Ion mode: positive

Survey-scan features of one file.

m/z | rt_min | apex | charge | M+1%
297.081 | 11.50 | 1.5e1 | - | -
118.963 | 11.50 | 1.1e1 | - | -
183.922 | 11.50 | 9.1e0 | - | -
100.239 | 11.50 | 7.1e0 | - | -
108.963 | 11.51 | 1.7e1 | - | -
106.519 | 11.51 | 6.1e0 | - | -
185.986 | 11.53 | 2.0e1 | - | -
119.957 | 11.53 | 1.6e1 | - | -
102.089 | 11.53 | 1.5e1 | - | -
272.881 | 11.53 | 1.0e1 | - | -
142.988 | 11.55 | 2.7e1 | - | -
141.988 | 11.55 | 1.5e1 | - | -
110.978 | 11.55 | 1.4e1 | - | -
155.968 | 11.55 | 7.1e0 | - | -
100.892 | 11.55 | 5.1e0 | - | -
100.077 | 11.56 | 1.1e1 | - | -
149.929 | 11.58 | 1.9e1 | - | -
112.516 | 11.58 | 1.9e1 | - | -
113.015 | 11.58 | 1.6e1 | - | -
154.999 | 11.58 | 9.1e0 | - | -
137.963 | 11.60 | 3.3e1 | - | -
111.519 | 11.60 | 2.4e1 | - | -
244.885 | 11.60 | 1.5e1 | - | -
178.989 | 11.60 | 1.4e1 | - | -
158.001 | 11.60 | 1.0e1 | - | -
211.427 | 11.60 | 6.1e0 | - | -
111.969 | 11.61 | 8.1e0 | - | -
215.885 | 11.65 | 6.1e0 | - | -
187.925 | 11.67 | 2.3e1 | - | -
235.169 | 11.67 | 9.2e0 | - | -
108.905 | 11.67 | 8.1e0 | - | -
101.937 | 11.67 | 5.1e0 | - | -
313.907 | 11.68 | 1.5e1 | - | -
171.149 | 11.68 | 9.1e0 | - | -
108.960 | 11.68 | 9.1e0 | - | -
146.959 | 11.68 | 8.1e0 | - | -
100.212 | 11.68 | 7.3e0 | - | -
252.853 | 11.70 | 8.1e0 | - | -
174.952 | 11.70 | 5.1e0 | - | -
142.990 | 11.73 | 3.0e1 | - | -
